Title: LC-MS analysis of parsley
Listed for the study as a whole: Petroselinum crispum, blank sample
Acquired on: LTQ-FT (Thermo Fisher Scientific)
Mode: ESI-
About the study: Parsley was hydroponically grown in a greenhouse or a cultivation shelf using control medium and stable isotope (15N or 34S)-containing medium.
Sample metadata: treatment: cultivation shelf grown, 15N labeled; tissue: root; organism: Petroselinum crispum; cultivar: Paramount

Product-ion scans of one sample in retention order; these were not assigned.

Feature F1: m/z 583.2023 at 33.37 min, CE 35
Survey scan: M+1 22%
241.024: 999 / 506.971: 383 / 565.365: 270 / 537.156: 113 / 539.332: 102 / 518.995: 87 / 467.188: 79 / 421.354: 75 / 461.094: 64 / 168.863: 62 / 547.448: 61 / 379.328: 51 / 403.308: 50 / 523.447: 44

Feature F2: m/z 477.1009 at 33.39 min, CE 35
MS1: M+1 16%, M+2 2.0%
138.917: 999 / 337.160: 114 / 431.245: 78

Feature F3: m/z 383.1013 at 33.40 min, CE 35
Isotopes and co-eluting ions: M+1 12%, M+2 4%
120.869: 999 / 221.071: 447 / 203.064: 238 / 323.116: 143 / 337.321: 46

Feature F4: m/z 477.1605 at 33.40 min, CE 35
138.991: 999 / 337.247: 121 / 431.090: 101

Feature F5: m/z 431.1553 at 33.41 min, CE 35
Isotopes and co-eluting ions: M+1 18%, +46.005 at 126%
149.003: 999 / 299.114: 678 / 385.187: 528 / 130.917: 450 / 267.187: 428 / 191.023: 408 / 268.074: 405 / 413.044: 286 / 387.279: 263 / 343.150: 255 / 233.180: 242 / 160.863: 221 / 315.203: 159 / 251.060: 155 / 400.883: 131 / 224.996: 127 / 179.046: 122 / 355.337: 104 / 269.167: 102 / 351.333: 96 / 414.169: 91 / 253.213: 77 / 255.286: 77 / 275.297: 73 / 340.378: 72 / 313.085: 68 / 180.866: 68 / 136.865: 67

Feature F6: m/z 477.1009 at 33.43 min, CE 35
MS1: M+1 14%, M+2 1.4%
139.013: 999 / 337.157: 122 / 459.218: 34

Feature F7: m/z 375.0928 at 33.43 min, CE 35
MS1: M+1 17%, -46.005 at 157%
212.991: 999 / 327.312: 644 / 331.186: 410 / 357.342: 400 / 360.183: 388 / 259.144: 377 / 198.128: 174 / 344.974: 173 / 171.007: 171 / 172.939: 151 / 329.093: 151 / 338.912: 151 / 287.251: 123 / 313.267: 115 / 211.989: 111 / 225.059: 103 / 110.973: 94 / 257.848: 86 / 315.034: 81 / 342.374: 81 / 285.185: 79 / 243.960: 78 / 205.234: 74 / 139.950: 72 / 257.139: 65 / 168.970: 63 / 269.304: 60 / 290.991: 57

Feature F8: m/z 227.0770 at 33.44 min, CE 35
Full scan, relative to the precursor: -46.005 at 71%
180.996: 999 / 183.052: 48

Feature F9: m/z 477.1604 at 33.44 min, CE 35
139.035: 999 / 337.172: 91 / 431.195: 54

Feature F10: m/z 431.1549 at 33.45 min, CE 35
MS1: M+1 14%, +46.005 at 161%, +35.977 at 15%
299.188: 999 / 148.961: 708 / 385.300: 368 / 411.134: 324 / 130.966: 232 / 267.039: 199 / 269.087: 192 / 412.932: 170 / 387.378: 151 / 386.762: 141 / 251.144: 141 / 190.913: 130 / 369.063: 130 / 232.999: 127 / 402.397: 125 / 343.014: 113 / 368.027: 105 / 268.246: 103 / 353.391: 90 / 136.872: 85 / 143.102: 75 / 154.995: 68 / 339.181: 66 / 301.150: 62 / 345.155: 61 / 304.892: 52 / 367.422: 52 / 389.346: 51

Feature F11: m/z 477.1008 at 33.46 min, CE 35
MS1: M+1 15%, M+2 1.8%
138.902: 999 / 337.189: 112 / 139.925: 55

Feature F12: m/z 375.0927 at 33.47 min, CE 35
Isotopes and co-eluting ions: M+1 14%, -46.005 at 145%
213.096: 999 / 357.282: 602 / 360.131: 438 / 111.051: 431 / 331.263: 419 / 329.369: 418 / 345.202: 384 / 315.194: 298 / 327.279: 284 / 172.931: 260 / 168.904: 247 / 287.248: 219 / 255.100: 207 / 197.978: 177 / 353.092: 166 / 195.031: 155 / 309.116: 155 / 293.326: 135 / 259.318: 131 / 312.261: 131 / 359.337: 109 / 306.122: 103 / 321.185: 102 / 280.988: 99 / 339.298: 84 / 179.108: 80 / 241.002: 77 / 242.943: 76

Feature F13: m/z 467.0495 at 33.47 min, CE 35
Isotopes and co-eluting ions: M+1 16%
423.134: 999 / 381.123: 500 / 449.113: 46

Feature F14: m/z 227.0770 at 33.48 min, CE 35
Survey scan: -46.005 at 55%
180.988: 999 / 183.140: 60 / 208.921: 31

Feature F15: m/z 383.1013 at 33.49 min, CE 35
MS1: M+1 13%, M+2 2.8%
120.931: 999 / 122.003: 491 / 222.112: 350 / 221.108: 215 / 203.960: 180 / 324.286: 123 / 337.830: 121 / 203.092: 84 / 340.200: 51 / 366.270: 36 / 240.998: 34

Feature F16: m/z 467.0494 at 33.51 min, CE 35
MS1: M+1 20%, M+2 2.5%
423.136: 999 / 381.142: 492 / 449.219: 45

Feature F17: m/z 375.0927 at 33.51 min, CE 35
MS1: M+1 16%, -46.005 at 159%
213.110: 999 / 329.332: 426 / 357.282: 308 / 315.268: 279 / 287.213: 176 / 360.343: 158 / 172.808: 147 / 345.214: 131 / 195.150: 129 / 339.032: 129 / 291.297: 116 / 283.313: 112 / 111.077: 107 / 169.037: 100 / 327.262: 97 / 161.008: 93 / 313.391: 76 / 166.992: 70 / 352.721: 69 / 259.193: 67 / 331.264: 61 / 307.242: 56 / 198.100: 54 / 295.261: 51 / 265.139: 37 / 253.246: 37 / 228.886: 34 / 211.134: 33

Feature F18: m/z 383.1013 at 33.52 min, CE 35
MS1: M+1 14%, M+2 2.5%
120.864: 999 / 121.882: 370 / 222.175: 261 / 221.074: 247 / 203.108: 207 / 204.068: 158 / 324.086: 47

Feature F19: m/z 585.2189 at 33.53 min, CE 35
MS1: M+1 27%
538.979: 999 / 377.296: 908 / 567.198: 133 / 423.312: 128 / 541.307: 122 / 261.082: 66 / 381.952: 50 / 487.378: 40 / 499.269: 37 / 466.902: 30 / 555.534: 30 / 525.300: 30

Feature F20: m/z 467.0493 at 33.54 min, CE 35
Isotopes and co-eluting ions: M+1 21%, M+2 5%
423.158: 999 / 381.158: 496 / 449.219: 42

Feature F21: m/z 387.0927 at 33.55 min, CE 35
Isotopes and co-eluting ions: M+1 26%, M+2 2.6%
341.235: 999 / 225.066: 242 / 369.291: 140 / 207.006: 83 / 343.159: 78 / 181.038: 67 / 183.036: 55 / 267.232: 53 / 354.029: 46 / 241.212: 31

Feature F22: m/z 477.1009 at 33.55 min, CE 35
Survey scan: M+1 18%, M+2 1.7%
138.966: 999 / 337.183: 117 / 140.054: 45 / 431.263: 36

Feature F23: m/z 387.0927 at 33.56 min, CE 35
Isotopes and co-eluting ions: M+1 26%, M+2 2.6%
343.097: 999 / 371.053: 74 / 226.945: 34

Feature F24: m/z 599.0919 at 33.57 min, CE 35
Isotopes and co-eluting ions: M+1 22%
555.179: 999 / 513.295: 441

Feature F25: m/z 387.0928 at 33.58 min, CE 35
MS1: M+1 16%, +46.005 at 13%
341.205: 999 / 369.251: 370 / 225.120: 266 / 343.074: 244 / 181.095: 122 / 163.110: 92 / 207.255: 86 / 353.754: 70 / 357.371: 64 / 325.403: 46 / 183.204: 37

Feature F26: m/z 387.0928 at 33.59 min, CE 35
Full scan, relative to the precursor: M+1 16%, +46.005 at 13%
343.107: 999

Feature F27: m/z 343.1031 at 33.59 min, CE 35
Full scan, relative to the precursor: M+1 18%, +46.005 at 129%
138.962: 999 / 223.139: 395 / 124.023: 318 / 283.157: 222 / 202.967: 164 / 180.997: 151 / 120.978: 117 / 148.952: 45 / 163.057: 44 / 122.923: 41 / 297.115: 37

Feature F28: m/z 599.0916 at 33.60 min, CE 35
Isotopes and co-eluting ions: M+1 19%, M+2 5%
555.177: 999 / 513.232: 451

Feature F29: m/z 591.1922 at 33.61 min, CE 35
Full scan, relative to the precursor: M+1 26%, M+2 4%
575.213: 999 / 412.363: 808 / 574.203: 752 / 179.034: 687 / 549.185: 417 / 411.440: 411 / 402.234: 315 / 413.082: 308 / 430.319: 270 / 568.888: 258 / 417.467: 218 / 547.406: 217 / 333.137: 180 / 393.294: 173 / 475.497: 171 / 474.130: 158 / 180.021: 150 / 217.045: 150 / 388.068: 149 / 351.259: 139 / 507.222: 135 / 353.326: 127 / 513.232: 119 / 532.564: 109 / 512.428: 107 / 531.030: 104 / 337.176: 98 / 235.017: 95

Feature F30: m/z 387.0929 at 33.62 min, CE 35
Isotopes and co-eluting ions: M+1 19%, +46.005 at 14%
341.146: 999 / 225.151: 244 / 369.146: 225 / 181.051: 165 / 343.314: 148 / 207.076: 108 / 162.942: 70 / 205.196: 65 / 183.147: 54 / 135.089: 50 / 352.660: 38 / 353.704: 36 / 369.814: 35 / 299.119: 34 / 210.023: 34

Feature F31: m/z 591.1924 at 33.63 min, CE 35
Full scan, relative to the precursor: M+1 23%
411.221: 999 / 179.147: 533 / 573.332: 405 / 531.270: 258 / 473.151: 161 / 429.383: 102 / 545.294: 82 / 401.264: 77 / 503.418: 61 / 235.004: 59 / 349.269: 49 / 174.958: 45 / 263.055: 42 / 555.199: 42 / 393.191: 41 / 541.538: 40 / 546.982: 39 / 240.973: 37 / 572.339: 36 / 475.468: 36 / 511.314: 33

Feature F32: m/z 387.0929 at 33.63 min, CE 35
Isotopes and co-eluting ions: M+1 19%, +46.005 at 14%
343.183: 999 / 371.153: 38

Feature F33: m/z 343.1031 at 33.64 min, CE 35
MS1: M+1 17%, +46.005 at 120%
138.967: 999 / 123.892: 302 / 223.036: 295 / 203.012: 182 / 283.063: 165 / 180.946: 145 / 121.025: 84 / 122.938: 50 / 148.931: 37

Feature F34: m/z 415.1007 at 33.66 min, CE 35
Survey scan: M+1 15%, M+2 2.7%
253.095: 999 / 136.971: 583 / 397.123: 175 / 235.058: 149 / 299.046: 54 / 209.150: 46

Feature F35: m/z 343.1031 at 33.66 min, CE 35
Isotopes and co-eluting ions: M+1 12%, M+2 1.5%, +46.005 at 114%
138.913: 999 / 123.933: 334 / 223.035: 281 / 283.085: 152 / 203.086: 148 / 180.992: 146 / 121.039: 94 / 149.015: 58 / 123.002: 43

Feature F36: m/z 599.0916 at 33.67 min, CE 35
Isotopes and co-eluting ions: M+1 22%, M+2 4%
555.176: 999 / 513.201: 423

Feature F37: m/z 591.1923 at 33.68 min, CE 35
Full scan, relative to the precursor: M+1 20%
573.251: 999 / 179.107: 851 / 411.318: 753 / 531.314: 495 / 429.427: 191 / 555.510: 187 / 547.353: 185 / 349.127: 146 / 401.356: 117 / 511.091: 116 / 337.343: 112 / 545.029: 100 / 473.402: 90 / 367.154: 85 / 175.049: 84 / 559.425: 84 / 216.948: 68 / 235.065: 67 / 485.049: 67 / 193.035: 63 / 221.140: 42 / 275.160: 41 / 393.169: 38 / 336.290: 36 / 558.308: 35 / 557.071: 34 / 432.009: 32

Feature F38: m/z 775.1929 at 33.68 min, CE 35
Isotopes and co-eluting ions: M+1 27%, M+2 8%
343.158: 999 / 713.295: 304 / 757.276: 151 / 731.178: 127 / 593.575: 121 / 613.512: 116 / 756.420: 106 / 411.469: 92 / 599.439: 80 / 715.375: 76 / 283.121: 73 / 387.099: 66 / 677.567: 57 / 655.115: 56 / 414.900: 49 / 689.341: 48 / 755.310: 47 / 698.596: 45 / 541.425: 44 / 595.046: 44 / 675.480: 42 / 568.909: 39 / 765.638: 35 / 679.064: 34 / 679.716: 34 / 739.212: 34 / 543.429: 34 / 390.902: 33

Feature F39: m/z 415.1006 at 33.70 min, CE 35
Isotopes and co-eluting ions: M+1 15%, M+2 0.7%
253.111: 999 / 136.947: 666 / 397.112: 207 / 235.044: 162 / 209.111: 43 / 299.039: 42

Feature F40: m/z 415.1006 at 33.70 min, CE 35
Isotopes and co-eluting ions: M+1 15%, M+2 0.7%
253.067: 999 / 136.980: 599 / 397.132: 238 / 235.009: 161 / 254.107: 131 / 209.140: 52 / 298.965: 49 / 138.043: 44 / 398.200: 32

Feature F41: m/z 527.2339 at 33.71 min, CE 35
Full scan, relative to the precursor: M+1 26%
481.178: 999 / 509.395: 847 / 351.301: 403 / 491.353: 140 / 467.397: 130 / 483.504: 123 / 175.070: 114 / 409.467: 61 / 363.125: 49 / 408.666: 48 / 447.299: 42 / 285.223: 40 / 210.849: 33

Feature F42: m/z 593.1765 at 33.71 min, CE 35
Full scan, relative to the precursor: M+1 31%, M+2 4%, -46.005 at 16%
574.183: 999 / 549.316: 734 / 575.294: 609 / 387.255: 308 / 503.441: 255 / 502.401: 176 / 349.227: 161 / 507.032: 160 / 335.220: 158 / 391.289: 150 / 363.410: 147 / 249.950: 135 / 532.616: 130 / 420.446: 122 / 513.485: 120 / 487.189: 118 / 411.261: 87 / 570.897: 79 / 431.106: 75 / 495.587: 72 / 179.911: 64 / 459.160: 56 / 471.517: 48 / 179.018: 46 / 461.072: 45 / 412.808: 42 / 577.908: 42 / 321.890: 41

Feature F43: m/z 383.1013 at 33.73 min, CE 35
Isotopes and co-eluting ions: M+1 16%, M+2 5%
120.960: 999 / 221.001: 379 / 203.088: 224 / 323.169: 50

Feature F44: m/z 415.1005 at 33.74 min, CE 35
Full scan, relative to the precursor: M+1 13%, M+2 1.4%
253.061: 999 / 136.982: 633 / 254.068: 280 / 397.130: 269 / 234.980: 187 / 138.049: 108 / 398.133: 85 / 209.076: 61 / 298.966: 55 / 236.115: 41

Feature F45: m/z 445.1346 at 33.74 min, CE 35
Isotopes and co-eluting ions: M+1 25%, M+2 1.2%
427.281: 999 / 269.215: 752 / 385.143: 708 / 174.996: 394 / 160.969: 372 / 383.283: 166 / 327.295: 155 / 274.760: 124 / 156.849: 98 / 158.846: 61 / 173.199: 55 / 203.002: 54 / 337.100: 44 / 417.232: 41 / 329.122: 35

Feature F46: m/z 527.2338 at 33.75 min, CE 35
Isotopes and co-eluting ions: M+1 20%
481.196: 999 / 509.375: 609 / 351.240: 608 / 467.390: 147 / 483.261: 131 / 174.935: 108 / 491.154: 99 / 447.250: 68 / 363.168: 61 / 441.174: 40 / 510.348: 39 / 173.023: 38 / 156.847: 35 / 365.358: 34 / 407.373: 33

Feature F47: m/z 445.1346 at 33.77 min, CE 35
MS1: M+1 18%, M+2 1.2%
427.166: 999 / 269.224: 501 / 385.267: 434 / 175.001: 297 / 383.219: 232 / 161.040: 198 / 157.060: 115 / 327.292: 82 / 401.368: 74 / 409.271: 73 / 250.874: 67 / 173.162: 48 / 365.286: 46

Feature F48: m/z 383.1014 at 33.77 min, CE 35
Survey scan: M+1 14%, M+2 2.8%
120.875: 999 / 221.009: 390 / 203.084: 222 / 323.207: 84

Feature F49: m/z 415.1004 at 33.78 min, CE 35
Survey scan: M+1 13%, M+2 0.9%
253.090: 999 / 136.969: 627 / 397.124: 270 / 254.060: 188 / 235.023: 185 / 137.952: 79 / 398.159: 65 / 209.118: 52 / 299.097: 40 / 236.104: 33

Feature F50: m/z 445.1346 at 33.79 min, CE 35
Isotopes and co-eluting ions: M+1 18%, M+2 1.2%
427.292: 999 / 269.023: 906 / 385.246: 575 / 174.974: 553 / 428.362: 511 / 161.014: 491 / 383.304: 371 / 157.049: 337 / 270.133: 326 / 386.238: 297 / 384.257: 201 / 327.228: 155 / 203.015: 66 / 128.845: 54 / 294.360: 53 / 175.967: 50 / 400.003: 50 / 365.141: 48 / 141.088: 43 / 367.235: 42 / 339.072: 40 / 366.213: 39 / 337.319: 36 / 340.185: 33 / 409.469: 31 / 328.078: 31 / 172.938: 30

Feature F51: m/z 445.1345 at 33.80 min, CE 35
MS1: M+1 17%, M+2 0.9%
427.214: 999 / 385.221: 630 / 269.085: 499 / 160.911: 246 / 175.008: 160 / 383.247: 147 / 157.042: 129 / 327.115: 127 / 409.301: 42 / 337.097: 32 / 173.038: 30
